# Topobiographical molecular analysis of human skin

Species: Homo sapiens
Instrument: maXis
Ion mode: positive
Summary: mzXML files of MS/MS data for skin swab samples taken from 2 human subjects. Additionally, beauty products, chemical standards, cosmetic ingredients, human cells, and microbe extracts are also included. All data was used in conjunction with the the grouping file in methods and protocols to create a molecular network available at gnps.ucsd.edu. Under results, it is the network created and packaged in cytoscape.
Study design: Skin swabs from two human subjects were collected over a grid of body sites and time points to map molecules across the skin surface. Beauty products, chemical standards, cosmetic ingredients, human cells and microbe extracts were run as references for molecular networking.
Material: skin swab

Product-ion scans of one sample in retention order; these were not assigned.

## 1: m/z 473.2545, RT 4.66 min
ion 109.0623: 21
ion 111.0428: 61
ion 114.1014: 23
ion 143.1106: 24
ion 172.1079: 28
ion 190.1720: 22
ion 201.1099: 100
ion 207.1725: 22
ion 229.1515: 32
ion 256.1541: 31
ion 261.1066: 32
ion 273.1597: 22
ion 358.0942: 26
ion 399.0407: 26
ion 401.2120: 72
ion 403.2163: 22
ion 434.0728: 36
ion 439.2690: 37

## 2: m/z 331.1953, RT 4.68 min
ion 105.0311: 20
ion 107.0829: 3
ion 125.0911: 3
ion 149.0577: 100
ion 150.0621: 7
ion 163.0722: 3
ion 171.0983: 13
ion 175.1073: 3
ion 175.9898: 3
ion 189.1109: 10
ion 239.1078: 3
ion 243.1180: 6
ion 273.2458: 3
ion 280.1932: 3
ion 297.2032: 4
ion 298.2670: 6
ion 315.1605: 4
ion 316.2806: 4

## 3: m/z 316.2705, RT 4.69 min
ion 95.0846: 3
ion 105.0323: 15
ion 123.1148: 3
ion 149.0585: 89
ion 150.0607: 7
ion 177.0885: 25
ion 178.0946: 3
ion 197.1895: 6
ion 250.2500: 11
ion 263.2357: 4
ion 268.2588: 3
ion 279.1952: 7
ion 280.1954: 4
ion 280.2610: 100
ion 281.2644: 28
ion 282.2637: 4
ion 298.2701: 11
ion 299.2722: 4

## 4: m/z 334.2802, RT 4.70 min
ion 98.1043: 7
ion 102.0521: 11
ion 105.0315: 25
ion 119.0795: 8
ion 121.0991: 7
ion 143.0916: 8
ion 149.0573: 100
ion 150.0628: 30
ion 218.0632: 7
ion 247.1772: 7
ion 262.0897: 7
ion 269.0848: 7
ion 279.2324: 9
ion 280.2010: 7
ion 280.2636: 14
ion 298.2695: 24
ion 316.2791: 66
ion 317.2856: 16

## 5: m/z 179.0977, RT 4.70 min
ion 89.0355: 19
ion 97.9899: 21
ion 103.0508: 20
ion 105.0323: 43
ion 105.0718: 17
ion 106.0363: 22
ion 117.0682: 53
ion 123.0411: 91
ion 135.1176: 22
ion 139.0163: 20
ion 139.9814: 17
ion 143.0607: 29
ion 156.0732: 20
ion 161.0924: 56
ion 162.0976: 19
ion 165.0432: 22
ion 177.0901: 100

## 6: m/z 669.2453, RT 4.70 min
ion 104.0705: 37
ion 116.0615: 41
ion 141.0690: 51
ion 160.9920: 37
ion 164.0970: 41
ion 211.1337: 32
ion 227.1381: 32
ion 263.2561: 34
ion 288.2878: 34
ion 301.1488: 51
ion 316.2788: 37
ion 317.2851: 49
ion 328.1893: 34
ion 353.8369: 32
ion 429.1638: 37
ion 431.2927: 37
ion 502.3193: 42
ion 667.3347: 100

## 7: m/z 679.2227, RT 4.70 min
ion 107.0465: 3
ion 131.0876: 3
ion 185.1148: 3
ion 209.1403: 3
ion 223.1333: 3
ion 231.1362: 3
ion 280.2653: 4
ion 288.2940: 3
ion 319.2006: 3
ion 334.2974: 4
ion 337.1021: 52
ion 338.1058: 9
ion 365.1322: 100
ion 366.1350: 21
ion 367.1385: 6
ion 482.2363: 3
ion 516.2819: 3
ion 574.2129: 3

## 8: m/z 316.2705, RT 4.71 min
ion 105.0308: 8
ion 149.0578: 35
ion 150.0622: 5
ion 177.0892: 8
ion 178.0909: 2
ion 197.1873: 6
ion 214.2140: 4
ion 248.2337: 2
ion 250.2505: 18
ion 251.2523: 3
ion 263.2347: 5
ion 278.2461: 5
ion 280.2618: 100
ion 281.2641: 20
ion 282.2649: 3
ion 298.2714: 10

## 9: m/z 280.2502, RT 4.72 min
ion 108.0858: 52
ion 109.0615: 54
ion 118.8994: 52
ion 121.1057: 52
ion 131.0876: 50
ion 137.0193: 50
ion 139.1194: 78
ion 190.0734: 48
ion 201.1193: 59
ion 207.1411: 52
ion 221.0415: 57
ion 223.2046: 50
ion 229.1200: 50
ion 234.1839: 52
ion 261.1507: 52
ion 263.1671: 100
ion 264.1181: 52
ion 278.2442: 78

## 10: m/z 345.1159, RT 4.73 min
ion 105.0312: 40
ion 106.0359: 9
ion 135.1129: 3
ion 147.0836: 3
ion 153.1216: 3
ion 163.0731: 100
ion 164.0769: 9
ion 165.0841: 5
ion 182.0842: 3
ion 184.0532: 4
ion 205.1259: 3
ion 217.0896: 3
ion 238.1220: 3
ion 240.2276: 3
ion 271.0844: 3
ion 279.2067: 3
ion 309.2100: 3
ion 311.2479: 3

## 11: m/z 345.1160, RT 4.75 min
ion 105.0318: 26
ion 106.0353: 2
ion 163.0740: 100
ion 164.0754: 13
ion 165.0778: 3
ion 177.0893: 8
ion 178.0937: 3
ion 186.1549: 2
ion 189.1136: 2
ion 217.0831: 4
ion 240.2281: 6
ion 246.1342: 2
ion 259.1464: 2
ion 279.0971: 2
ion 325.2281: 3

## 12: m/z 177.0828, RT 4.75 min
ion 104.8711: 5
ion 105.0317: 100
ion 106.0374: 11
ion 107.0732: 7
ion 119.0440: 5
ion 120.0533: 5
ion 123.0411: 21
ion 134.9396: 5
ion 135.0205: 5
ion 147.0257: 5
ion 150.0838: 5
ion 175.1126: 6

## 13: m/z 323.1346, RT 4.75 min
ion 105.0322: 25
ion 106.0345: 11
ion 111.0428: 7
ion 123.0424: 8
ion 131.0853: 3
ion 147.1149: 3
ion 166.0946: 3
ion 167.1365: 3
ion 176.9485: 3
ion 177.0894: 100
ion 178.0919: 18
ion 201.1085: 15
ion 202.1107: 4
ion 285.2783: 5
ion 289.1759: 3
ion 305.1805: 4
ion 321.1090: 8
ion 321.1688: 4

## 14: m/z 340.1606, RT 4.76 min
ion 105.0322: 38
ion 107.0856: 3
ion 115.0569: 3
ion 123.0442: 5
ion 148.1198: 3
ion 163.0736: 54
ion 177.0886: 100
ion 177.1654: 3
ion 178.0934: 19
ion 179.0812: 3
ion 191.0614: 3
ion 201.1086: 15
ion 234.1321: 3
ion 234.1564: 3
ion 309.6924: 3
ion 319.1507: 3
ion 337.1050: 4
ion 338.1022: 17

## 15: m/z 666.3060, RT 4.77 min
ion 109.0988: 6
ion 111.0412: 19
ion 127.0746: 11
ion 139.1100: 6
ion 155.0686: 67
ion 156.0700: 10
ion 157.0732: 6
ion 173.0784: 15
ion 217.1060: 14
ion 261.1346: 9
ion 337.1044: 7
ion 365.1336: 15
ion 457.2318: 7
ion 475.2515: 14
ion 645.3336: 10
ion 649.3043: 100
ion 650.3091: 47
ion 651.3113: 11

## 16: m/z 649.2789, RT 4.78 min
ion 111.0424: 37
ion 112.0473: 5
ion 113.0615: 6
ion 125.0587: 5
ion 127.0728: 28
ion 137.0579: 4
ion 148.0811: 5
ion 149.0577: 7
ion 155.0680: 100
ion 173.0786: 17
ion 217.1068: 16
ion 218.1090: 5
ion 261.1257: 8
ion 337.1023: 34
ion 338.1055: 9
ion 434.2106: 5
ion 605.2778: 13
ion 606.2818: 5

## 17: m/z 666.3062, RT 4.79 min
ion 111.0426: 12
ion 112.0461: 3
ion 127.0721: 7
ion 155.0688: 92
ion 156.0717: 6
ion 173.0793: 14
ion 174.0825: 2
ion 191.1025: 2
ion 217.1046: 12
ion 218.1084: 5
ion 219.0952: 2
ion 344.1260: 3
ion 365.1343: 2
ion 605.2724: 3
ion 649.3049: 100
ion 650.3077: 38
ion 651.3109: 7

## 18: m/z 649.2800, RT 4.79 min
ion 99.0406: 8
ion 101.0573: 11
ion 111.0419: 60
ion 113.0572: 18
ion 127.0749: 11
ion 137.0560: 11
ion 155.0681: 100
ion 156.0713: 12
ion 157.0682: 6
ion 173.0787: 27
ion 217.1044: 36
ion 219.1037: 7
ion 337.1013: 69
ion 338.1055: 20
ion 365.1312: 6
ion 433.2061: 9
ion 562.2697: 7
ion 605.2787: 24

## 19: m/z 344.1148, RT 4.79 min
ion 105.0321: 32
ion 106.0367: 3
ion 111.0435: 4
ion 115.0761: 3
ion 139.1123: 3
ion 145.0158: 4
ion 155.0683: 10
ion 159.0603: 2
ion 163.0249: 4
ion 163.0730: 100
ion 164.0784: 16
ion 173.0952: 3
ion 240.2251: 6
ion 251.0803: 10
ion 252.0763: 4
ion 255.0535: 5
ion 273.0653: 3
ion 327.2230: 5

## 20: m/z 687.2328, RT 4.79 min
ion 107.0485: 66
ion 121.1012: 69
ion 139.0748: 63
ion 159.1171: 69
ion 174.0985: 66
ion 177.1151: 71
ion 188.0994: 69
ion 193.1118: 63
ion 215.1517: 69
ion 217.0778: 71
ion 226.1212: 63
ion 255.1421: 66
ion 323.1017: 66
ion 375.1782: 71
ion 375.2167: 100
ion 409.0553: 66
ion 566.7052: 91
ion 636.3663: 66

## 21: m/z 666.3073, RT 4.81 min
ion 111.0419: 34
ion 113.0568: 13
ion 127.0743: 20
ion 155.0689: 66
ion 173.0784: 16
ion 217.1057: 25
ion 287.1570: 22
ion 321.1963: 12
ion 347.1837: 12
ion 351.2076: 14
ion 365.1311: 30
ion 366.1367: 19
ion 475.2453: 12
ion 605.3118: 13
ion 627.3334: 12
ion 649.3065: 100
ion 650.3013: 24
ion 663.4481: 14

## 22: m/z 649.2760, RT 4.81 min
ion 94.0626: 4
ion 155.0697: 4
ion 164.0408: 4
ion 171.0999: 4
ion 227.0585: 4
ion 288.2832: 4
ion 332.1919: 5
ion 335.2154: 9
ion 337.1015: 100
ion 338.1080: 20
ion 365.1321: 10
ion 366.1350: 5
ion 367.1558: 4
ion 434.7427: 4
ion 468.3144: 4
ion 507.4966: 4
ion 534.2060: 4
ion 601.2552: 4

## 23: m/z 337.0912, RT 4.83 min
ion 105.0686: 8
ion 123.1135: 9
ion 134.9857: 10
ion 135.0735: 9
ion 141.0134: 10
ion 151.0742: 8
ion 166.9540: 12
ion 189.0659: 9
ion 221.1448: 9
ion 262.0862: 9
ion 266.1638: 9
ion 275.0100: 9
ion 275.1221: 10
ion 289.2279: 10
ion 295.0215: 10
ion 301.1382: 10
ion 322.3266: 11
ion 335.2182: 100

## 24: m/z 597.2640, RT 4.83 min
ion 153.0871: 69
ion 157.0956: 69
ion 166.0868: 77
ion 233.1170: 69
ion 240.1294: 71
ion 253.2211: 71
ion 272.1523: 69
ion 337.0971: 83
ion 341.2098: 66
ion 353.2534: 69
ion 386.8549: 71
ion 388.2052: 100
ion 398.2267: 74
ion 402.2319: 80
ion 423.6958: 66
ion 428.9914: 77
ion 461.9470: 69
ion 595.3440: 100

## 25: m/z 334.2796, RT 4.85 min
ion 105.0318: 27
ion 106.0355: 9
ion 126.9283: 9
ion 149.0578: 100
ion 150.0618: 27
ion 163.1533: 8
ion 171.0297: 8
ion 181.1195: 8
ion 196.0009: 9
ion 223.0951: 9
ion 250.0798: 9
ion 261.2018: 8
ion 270.2750: 13
ion 280.2639: 8
ion 299.2677: 11
ion 316.2822: 17
ion 317.0690: 9
ion 332.3119: 61

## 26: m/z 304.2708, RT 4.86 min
ion 105.0307: 16
ion 107.0917: 9
ion 109.0593: 9
ion 112.9912: 9
ion 113.1265: 11
ion 121.0771: 9
ion 122.1031: 9
ion 127.0737: 9
ion 235.1064: 9
ion 249.1187: 9
ion 256.2619: 14
ion 257.1210: 9
ion 265.1398: 9
ion 268.2604: 53
ion 269.2625: 23
ion 286.2728: 100
ion 287.2773: 24
ion 297.1253: 9

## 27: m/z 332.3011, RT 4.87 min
ion 95.0834: 4
ion 102.0842: 4
ion 105.0315: 27
ion 106.0371: 4
ion 123.1157: 4
ion 137.1285: 4
ion 149.0572: 100
ion 150.0600: 14
ion 155.1058: 6
ion 179.1369: 4
ion 179.9947: 5
ion 194.9196: 4
ion 224.0963: 4
ion 270.2781: 9
ion 279.2292: 6
ion 295.1854: 5
ion 295.2208: 4
ion 296.1939: 4

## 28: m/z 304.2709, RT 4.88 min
ion 105.0747: 13
ion 111.0406: 12
ion 113.0580: 11
ion 122.0803: 19
ion 141.0441: 12
ion 163.0797: 12
ion 197.0907: 11
ion 201.1332: 11
ion 212.9787: 12
ion 217.0952: 11
ion 256.2596: 100
ion 257.2593: 12
ion 268.2629: 25
ion 269.2604: 18
ion 286.2717: 42
ion 287.2027: 20
ion 287.2679: 12
ion 302.2536: 11

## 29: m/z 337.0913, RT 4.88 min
ion 93.0684: 44
ion 103.0547: 40
ion 121.0377: 40
ion 135.0758: 46
ion 141.1126: 42
ion 157.9314: 48
ion 195.0961: 40
ion 197.0767: 42
ion 210.0612: 42
ion 229.1002: 44
ion 243.0682: 46
ion 244.1636: 40
ion 271.0514: 42
ion 287.1859: 46
ion 306.1546: 48
ion 310.1507: 46
ion 317.1752: 42
ion 335.2299: 100

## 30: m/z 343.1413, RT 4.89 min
ion 105.0321: 46
ion 106.0353: 5
ion 141.0866: 4
ion 145.0411: 3
ion 147.1124: 3
ion 150.9691: 3
ion 163.0736: 100
ion 164.0780: 17
ion 205.1143: 3
ion 207.2067: 3
ion 213.1035: 3
ion 227.1304: 3
ion 235.2131: 3
ion 301.1761: 3
ion 309.2044: 4
ion 324.1388: 3
ion 327.0733: 3
ion 341.3236: 3

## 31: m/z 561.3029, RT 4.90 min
ion 125.0965: 19
ion 181.0473: 16
ion 213.1096: 42
ion 227.1233: 33
ion 261.1061: 20
ion 355.2093: 64
ion 369.2223: 21
ion 373.2206: 69
ion 374.2277: 18
ion 387.2359: 38
ion 388.2433: 18
ion 401.2135: 29
ion 525.3032: 58
ion 526.3030: 19
ion 543.3146: 100
ion 544.3220: 28
ion 545.3134: 21
ion 559.2277: 25

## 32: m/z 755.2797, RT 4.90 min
ion 103.0527: 62
ion 105.0678: 100
ion 131.0830: 92
ion 152.0582: 78
ion 167.1102: 70
ion 195.1151: 65
ion 196.1178: 92
ion 259.0727: 60
ion 282.2078: 60
ion 313.0497: 62
ion 320.2099: 67
ion 341.9594: 67
ion 365.1344: 75
ion 437.1628: 65
ion 446.2886: 95
ion 455.2029: 92
ion 474.2231: 65
ion 531.9293: 65

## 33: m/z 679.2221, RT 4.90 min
ion 102.0641: 3
ion 123.0411: 2
ion 177.1203: 3
ion 205.1001: 3
ion 234.0620: 2
ion 258.1231: 2
ion 263.0688: 2
ion 298.1133: 2
ion 320.3700: 2
ion 335.2209: 3
ion 337.1019: 35
ion 337.1456: 3
ion 338.1054: 17
ion 363.2101: 4
ion 365.1322: 100
ion 366.1354: 21
ion 460.2394: 2
ion 677.3416: 3

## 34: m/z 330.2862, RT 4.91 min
ion 95.0544: 7
ion 98.9825: 10
ion 105.0325: 49
ion 106.0359: 6
ion 127.1074: 6
ion 149.0578: 100
ion 150.0590: 8
ion 170.1209: 6
ion 175.9897: 6
ion 190.1363: 8
ion 211.1288: 6
ion 227.0555: 6
ion 229.0611: 6
ion 247.0833: 6
ion 278.2170: 6
ion 294.2738: 15
ion 313.1376: 7
ion 314.2292: 6

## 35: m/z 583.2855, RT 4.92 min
ion 109.0926: 69
ion 115.0740: 72
ion 147.0787: 75
ion 176.1374: 75
ion 177.1018: 81
ion 189.1148: 81
ion 195.0779: 72
ion 267.1183: 72
ion 273.1011: 81
ion 284.0343: 84
ion 297.1460: 88
ion 365.1355: 100
ion 366.1449: 84
ion 368.0953: 75
ion 418.1932: 78
ion 562.0527: 75
ion 563.3355: 75
ion 581.2823: 84

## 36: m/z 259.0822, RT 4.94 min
ion 105.0319: 70
ion 126.9819: 70
ion 127.0715: 83
ion 139.1170: 83
ion 144.0778: 73
ion 163.0785: 70
ion 163.1458: 100
ion 164.0740: 93
ion 167.0851: 77
ion 183.0969: 67
ion 208.1380: 70
ion 211.0999: 70
ion 212.2106: 70
ion 239.1910: 67
ion 243.1799: 70
ion 243.2326: 70
ion 247.0864: 80
ion 257.1296: 83

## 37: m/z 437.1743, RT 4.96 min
ion 149.0625: 93
ion 213.1645: 89
ion 233.1018: 75
ion 233.1413: 71
ion 236.1563: 75
ion 239.1521: 75
ion 246.0998: 79
ion 267.0339: 96
ion 267.1346: 86
ion 289.0792: 96
ion 309.1223: 93
ion 314.0988: 79
ion 327.6922: 75
ion 375.2166: 82
ion 379.1666: 71
ion 398.1541: 89
ion 414.7364: 100
ion 435.2333: 89

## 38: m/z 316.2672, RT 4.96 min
ion 91.0540: 5
ion 105.0321: 50
ion 113.0251: 4
ion 124.9847: 4
ion 135.1140: 6
ion 139.1146: 4
ion 149.0577: 100
ion 150.0606: 14
ion 159.0779: 4
ion 177.0884: 11
ion 178.0901: 6
ion 179.0678: 4
ion 230.1215: 4
ion 279.1866: 4
ion 280.2618: 4
ion 298.2711: 6
ion 299.2869: 4
ion 306.1617: 7

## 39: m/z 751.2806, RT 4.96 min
ion 105.0340: 10
ion 129.0649: 13
ion 131.0793: 16
ion 133.0960: 9
ion 175.0704: 9
ion 189.1288: 9
ion 267.0859: 10
ion 337.1031: 13
ion 373.1888: 14
ion 379.2092: 11
ion 395.1697: 11
ion 437.1913: 100
ion 438.1959: 46
ion 451.2191: 11
ion 570.3552: 10
ion 613.2809: 19
ion 635.8547: 11
ion 749.4936: 11

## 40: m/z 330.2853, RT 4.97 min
ion 105.0310: 14
ion 106.0327: 5
ion 109.1002: 4
ion 137.1316: 5
ion 149.0579: 100
ion 150.0611: 11
ion 178.9895: 5
ion 189.1080: 4
ion 196.9941: 5
ion 257.1850: 5
ion 264.2657: 16
ion 265.2047: 4
ion 275.1992: 5
ion 277.2519: 6
ion 294.2759: 57
ion 295.2779: 15
ion 296.2797: 5
ion 312.2861: 6

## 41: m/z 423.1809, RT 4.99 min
ion 105.0401: 62
ion 105.0687: 59
ion 138.9858: 65
ion 144.0898: 54
ion 155.1060: 78
ion 170.0717: 62
ion 176.0293: 62
ion 180.0589: 57
ion 245.1465: 57
ion 280.0246: 70
ion 295.1345: 57
ion 299.1682: 54
ion 317.1011: 62
ion 364.1657: 62
ion 381.0468: 59
ion 385.2068: 57
ion 420.2585: 57
ion 421.2467: 100

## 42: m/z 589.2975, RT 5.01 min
ion 125.0941: 12
ion 213.1092: 22
ion 214.1124: 7
ion 227.1261: 53
ion 228.1298: 9
ion 383.2039: 42
ion 397.2167: 18
ion 398.2278: 9
ion 401.2162: 100
ion 402.2194: 17
ion 415.2308: 55
ion 416.2332: 9
ion 535.2859: 9
ion 553.2980: 49
ion 554.3030: 23
ion 555.3109: 8
ion 571.3074: 56
ion 572.3104: 17

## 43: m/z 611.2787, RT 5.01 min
ion 91.0502: 48
ion 125.0970: 76
ion 143.1011: 56
ion 163.0849: 48
ion 177.1098: 50
ion 211.0859: 86
ion 227.0646: 54
ion 227.1215: 50
ion 261.1088: 56
ion 307.1575: 48
ion 358.1544: 64
ion 365.1350: 64
ion 371.1609: 48
ion 381.1981: 50
ion 501.7489: 50
ion 519.2947: 50
ion 609.3173: 100
ion 609.3635: 58

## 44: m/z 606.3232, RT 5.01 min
ion 107.0824: 19
ion 125.0967: 33
ion 213.1094: 20
ion 227.1262: 51
ion 261.1037: 48
ion 365.1316: 91
ion 366.1365: 41
ion 383.2079: 26
ion 397.2214: 32
ion 401.2155: 100
ion 402.2149: 25
ion 415.2304: 43
ion 553.2965: 56
ion 571.3089: 73
ion 572.3070: 36
ion 573.3086: 24
ion 589.3202: 20
ion 604.3459: 18

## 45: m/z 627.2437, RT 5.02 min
ion 107.0835: 38
ion 125.0922: 60
ion 171.0989: 74
ion 177.1125: 43
ion 189.1234: 37
ion 193.0424: 40
ion 209.0445: 92
ion 223.0620: 71
ion 227.0570: 100
ion 231.0564: 80
ion 245.0667: 95
ion 263.0770: 91
ion 264.0832: 52
ion 281.1735: 37
ion 418.2300: 37
ion 467.2310: 63
ion 609.3115: 43
ion 625.3324: 68

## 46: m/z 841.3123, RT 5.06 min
ion 109.0635: 57
ion 132.0911: 68
ion 141.0706: 57
ion 144.0946: 66
ion 149.0990: 100
ion 169.0999: 55
ion 175.1126: 64
ion 193.1059: 57
ion 206.1094: 55
ion 279.1741: 68
ion 295.1173: 80
ion 297.1839: 82
ion 421.2023: 61
ion 481.3154: 57
ion 537.3125: 59
ion 601.2443: 91
ion 640.3146: 57
ion 837.4069: 75

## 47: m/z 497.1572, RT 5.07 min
ion 105.0312: 34
ion 108.0857: 27
ion 123.0805: 27
ion 149.0601: 27
ion 166.0946: 36
ion 184.0748: 33
ion 193.0881: 28
ion 211.0826: 55
ion 261.1024: 100
ion 262.9561: 32
ion 301.1384: 28
ion 319.1826: 49
ion 321.2069: 35
ion 337.0999: 52
ion 381.0923: 40
ion 402.2122: 32
ion 445.6674: 30
ion 463.3065: 83

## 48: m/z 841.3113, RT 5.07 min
ion 119.0447: 81
ion 125.0136: 77
ion 163.0722: 100
ion 170.1106: 77
ion 193.1031: 81
ion 195.1116: 84
ion 201.0882: 81
ion 209.1144: 94
ion 213.1065: 81
ion 221.1331: 81
ion 229.1184: 87
ion 279.1582: 100
ion 353.0481: 77
ion 532.6404: 87
ion 659.8300: 84
ion 661.2886: 84
ion 743.4481: 87
ion 763.4376: 90

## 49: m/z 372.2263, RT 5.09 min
ion 125.0959: 11
ion 127.0738: 8
ion 196.0706: 8
ion 208.1105: 8
ion 220.2087: 8
ion 226.1249: 8
ion 235.1177: 8
ion 238.0699: 8
ion 238.7483: 7
ion 251.1537: 15
ion 271.1450: 8
ion 311.1461: 8
ion 339.0101: 8
ion 340.1736: 12
ion 356.2091: 100
ion 357.2147: 24
ion 358.2191: 13
ion 370.2907: 26

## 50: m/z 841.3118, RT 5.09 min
ion 111.0512: 77
ion 155.0849: 54
ion 157.1035: 54
ion 193.0986: 75
ion 195.1133: 71
ion 201.0855: 46
ion 279.1761: 48
ion 301.1626: 48
ion 365.1358: 60
ion 421.1984: 100
ion 447.3101: 48
ion 451.1785: 52
ion 482.2084: 56
ion 483.3676: 50
ion 575.7002: 50
ion 601.2556: 50
ion 644.2852: 52
ion 688.1341: 46

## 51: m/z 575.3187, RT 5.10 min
ion 125.0946: 8
ion 227.1248: 47
ion 228.1286: 10
ion 245.1332: 27
ion 261.1062: 11
ion 337.1001: 27
ion 365.1357: 11
ion 369.2241: 42
ion 370.2272: 12
ion 387.2350: 100
ion 388.2370: 21
ion 397.2158: 13
ion 415.2306: 47
ion 416.2350: 18
ion 539.3187: 34
ion 540.3216: 12
ion 557.3290: 59
ion 558.3338: 17

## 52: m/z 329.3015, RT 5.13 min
ion 105.0322: 29
ion 117.0682: 6
ion 143.1035: 6
ion 149.0582: 100
ion 150.0595: 6
ion 155.1060: 8
ion 170.0562: 7
ion 202.0820: 6
ion 216.0305: 6
ion 229.0875: 7
ion 268.2617: 81
ion 269.2635: 24
ion 277.2113: 8
ion 281.9209: 6
ion 286.2824: 10
ion 295.2276: 10
ion 327.1097: 6
ion 327.3362: 7

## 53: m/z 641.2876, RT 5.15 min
ion 121.0663: 43
ion 123.0806: 43
ion 149.0626: 52
ion 153.0922: 43
ion 162.9707: 41
ion 201.1097: 57
ion 213.0863: 46
ion 292.2045: 43
ion 296.0746: 50
ion 303.1637: 61
ion 313.0535: 43
ion 486.2176: 46
ion 503.1887: 45
ion 563.3267: 45
ion 634.3572: 45
ion 638.3745: 52
ion 639.2906: 52
ion 639.3394: 100

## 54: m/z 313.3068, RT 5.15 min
ion 105.0318: 29
ion 109.0989: 5
ion 149.0574: 100
ion 150.0613: 13
ion 157.0883: 5
ion 177.0890: 14
ion 181.1143: 5
ion 203.1404: 5
ion 229.1877: 5
ion 233.1840: 5
ion 268.2604: 47
ion 269.2622: 11
ion 271.2580: 8
ion 277.1826: 6
ion 277.2112: 8
ion 289.1606: 5
ion 291.1655: 6
ion 311.2147: 6

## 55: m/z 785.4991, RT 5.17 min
ion 211.2032: 4
ion 268.2607: 100
ion 269.2648: 17
ion 270.2665: 4
ion 371.3239: 69
ion 372.3277: 17
ion 373.3292: 3
ion 434.1810: 2

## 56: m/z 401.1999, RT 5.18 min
ion 101.0585: 13
ion 111.0419: 26
ion 112.0423: 3
ion 129.0529: 3
ion 183.1008: 9
ion 201.1102: 100
ion 202.1142: 12
ion 255.1568: 12
ion 256.1614: 4
ion 273.1669: 31
ion 274.1700: 8
ion 329.1552: 4

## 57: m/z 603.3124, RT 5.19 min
ion 97.0984: 5
ion 125.0939: 24
ion 126.0977: 5
ion 153.0871: 7
ion 171.0971: 4
ion 227.1260: 57
ion 228.1276: 8
ion 365.1324: 6
ion 397.2206: 58
ion 398.2238: 11
ion 415.2296: 100
ion 416.2336: 27
ion 549.3070: 8
ion 567.3134: 39
ion 568.3177: 18
ion 569.3156: 8
ion 585.3226: 48
ion 586.3278: 18

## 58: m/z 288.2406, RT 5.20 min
ion 95.0467: 3
ion 95.0835: 2
ion 106.0849: 100
ion 107.0883: 7
ion 111.0428: 3
ion 115.1103: 3
ion 135.0760: 3
ion 153.0872: 3
ion 171.0636: 3
ion 183.1777: 3
ion 189.1316: 3
ion 226.2176: 4
ion 227.1987: 49
ion 228.2040: 4
ion 234.9969: 3
ion 270.2408: 11
ion 270.2806: 3
ion 272.2149: 4

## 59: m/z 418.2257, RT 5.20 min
ion 101.0583: 3
ion 111.0437: 3
ion 119.0843: 4
ion 201.1080: 5
ion 255.1548: 2
ion 401.2147: 100
ion 402.2194: 26
ion 403.2186: 5

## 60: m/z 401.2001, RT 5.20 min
ion 99.0419: 14
ion 101.0557: 26
ion 102.0602: 17
ion 105.0326: 15
ion 111.0429: 84
ion 118.0857: 14
ion 163.0761: 14
ion 183.0994: 32
ion 201.1094: 100
ion 202.1127: 31
ion 255.1572: 15
ion 264.0793: 16
ion 271.0975: 14
ion 273.1648: 34
ion 304.1614: 17
ion 336.1426: 14
ion 387.2284: 18
ion 399.1758: 15

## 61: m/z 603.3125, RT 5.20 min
ion 107.0856: 16
ion 125.0923: 23
ion 153.0883: 16
ion 169.1215: 11
ion 189.1082: 12
ion 227.1251: 61
ion 261.1078: 15
ion 365.1321: 65
ion 366.1362: 20
ion 397.2173: 39
ion 398.2159: 12
ion 415.2304: 100
ion 416.2332: 28
ion 417.2435: 12
ion 567.3132: 61
ion 568.3138: 23
ion 585.3245: 45
ion 586.3282: 13

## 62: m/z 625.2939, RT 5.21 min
ion 102.0682: 28
ion 141.0678: 21
ion 168.0838: 24
ion 189.1262: 33
ion 252.0805: 23
ion 283.1573: 23
ion 289.2349: 22
ion 308.0084: 25
ion 337.1039: 100
ion 338.1063: 42
ion 365.1327: 22
ion 365.2365: 30
ion 383.2388: 23
ion 399.2015: 24
ion 465.3122: 25
ion 622.0158: 24
ion 622.3588: 24
ion 623.3006: 27

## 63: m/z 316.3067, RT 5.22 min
ion 105.0314: 24
ion 106.0847: 3
ion 148.9971: 2
ion 149.0577: 100
ion 150.0617: 6
ion 159.1532: 2
ion 166.9721: 2
ion 177.0885: 18
ion 178.0904: 4
ion 225.1663: 2
ion 269.2571: 3
ion 279.2260: 4
ion 300.2819: 2

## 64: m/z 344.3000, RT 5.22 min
ion 105.0312: 41
ion 106.0332: 6
ion 163.0736: 100
ion 164.0772: 12
ion 212.2426: 3
ion 225.2213: 5
ion 238.1159: 3
ion 263.2727: 3
ion 276.2623: 3
ion 278.2842: 21
ion 291.2625: 7
ion 296.2921: 3
ion 306.2751: 9
ion 308.2910: 86
ion 309.2950: 27
ion 310.2978: 6
ion 326.3013: 10
ion 327.3036: 5

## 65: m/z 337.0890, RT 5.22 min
ion 111.1141: 9
ion 130.0766: 9
ion 131.0421: 9
ion 172.0532: 8
ion 185.1175: 8
ion 198.1222: 8
ion 205.0604: 10
ion 225.1633: 9
ion 293.0343: 8
ion 293.2147: 8
ion 294.2437: 8
ion 309.0805: 9
ion 313.1202: 8
ion 317.2180: 10
ion 334.2935: 11
ion 335.1799: 12
ion 335.2158: 100
ion 335.2903: 9

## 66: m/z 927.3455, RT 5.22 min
ion 105.0687: 17
ion 123.0762: 17
ion 141.0693: 9
ion 153.0602: 11
ion 218.1044: 10
ion 219.1118: 14
ion 431.9494: 12
ion 433.9475: 11
ion 507.2355: 11
ion 508.2318: 12
ion 530.3336: 10
ion 627.2659: 11
ion 678.9667: 22
ion 687.2851: 11
ion 790.9820: 11
ion 923.0112: 100
ion 924.0124: 59
ion 925.0198: 12

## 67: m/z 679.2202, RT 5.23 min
ion 126.9842: 5
ion 159.0805: 5
ion 221.1154: 5
ion 227.1256: 5
ion 292.0855: 5
ion 311.1006: 5
ion 337.1016: 49
ion 338.1048: 23
ion 339.1067: 9
ion 365.1333: 100
ion 366.1393: 30
ion 367.1390: 6
ion 403.2617: 5
ion 433.2354: 7
ion 444.0893: 5
ion 453.2413: 5
ion 623.3422: 10
ion 677.3229: 5

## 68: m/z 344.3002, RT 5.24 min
ion 105.0320: 30
ion 106.0341: 8
ion 137.0658: 5
ion 153.0208: 5
ion 159.0755: 5
ion 163.0735: 100
ion 164.0755: 17
ion 165.0779: 5
ion 189.1289: 5
ion 190.0528: 5
ion 240.2375: 5
ion 245.1403: 5
ion 279.2898: 5
ion 296.2972: 5
ion 308.2906: 30
ion 309.2939: 8
ion 310.3016: 8
ion 327.0809: 8

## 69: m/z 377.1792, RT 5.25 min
ion 105.0317: 51
ion 106.0363: 8
ion 107.0836: 4
ion 123.0422: 6
ion 137.0937: 6
ion 149.0553: 6
ion 151.0930: 15
ion 152.0975: 8
ion 157.0210: 5
ion 177.0886: 100
ion 178.0923: 15
ion 179.0945: 4
ion 183.0980: 7
ion 195.0982: 7
ion 201.1096: 16
ion 255.1572: 8
ion 298.1478: 5
ion 362.2032: 5

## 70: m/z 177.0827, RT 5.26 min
ion 105.0317: 100
ion 106.0356: 12
ion 106.9869: 3
ion 123.0426: 31
ion 124.0264: 3
ion 135.0436: 3
ion 175.1100: 2

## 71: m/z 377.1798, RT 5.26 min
ion 105.0311: 75
ion 149.0605: 16
ion 151.0987: 16
ion 153.0995: 16
ion 173.1319: 18
ion 177.0892: 100
ion 178.0949: 29
ion 183.0976: 18
ion 191.1770: 26
ion 203.0298: 18
ion 210.1911: 16
ion 245.1372: 18
ion 273.1736: 19
ion 356.6848: 18
ion 357.2257: 34
ion 361.2805: 18
ion 375.1475: 16
ion 375.2048: 22

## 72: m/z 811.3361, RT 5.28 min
ion 133.0846: 9
ion 157.1031: 8
ion 170.0587: 8
ion 228.0513: 9
ion 234.0408: 9
ion 275.0926: 8
ion 352.8688: 8
ion 365.1375: 8
ion 380.0577: 8
ion 417.1857: 100
ion 418.1850: 44
ion 419.1898: 10
ion 512.2239: 8
ion 638.7157: 8
ion 639.3389: 8
ion 656.3669: 8
ion 809.3733: 10
ion 809.4548: 8

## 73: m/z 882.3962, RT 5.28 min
ion 111.0432: 16
ion 127.0758: 9
ion 141.0725: 7
ion 149.0941: 7
ion 155.0679: 100
ion 156.0711: 13
ion 173.0791: 27
ion 217.1064: 24
ion 221.0769: 7
ion 279.8349: 7
ion 283.1447: 9
ion 341.0337: 7
ion 357.8835: 7
ion 566.3693: 7
ion 671.2825: 8
ion 865.4035: 74
ion 866.4108: 25
ion 867.4163: 19

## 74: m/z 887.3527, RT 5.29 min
ion 141.0985: 55
ion 147.1077: 45
ion 155.0679: 58
ion 229.0703: 58
ion 325.1421: 49
ion 353.2014: 49
ion 405.2523: 49
ion 526.2406: 73
ion 671.2874: 51
ion 687.8369: 47
ion 690.3995: 47
ion 866.4101: 100
ion 867.4438: 58
ion 883.4336: 71
ion 884.3480: 56
ion 884.4429: 76
ion 885.4502: 91
ion 885.5740: 47
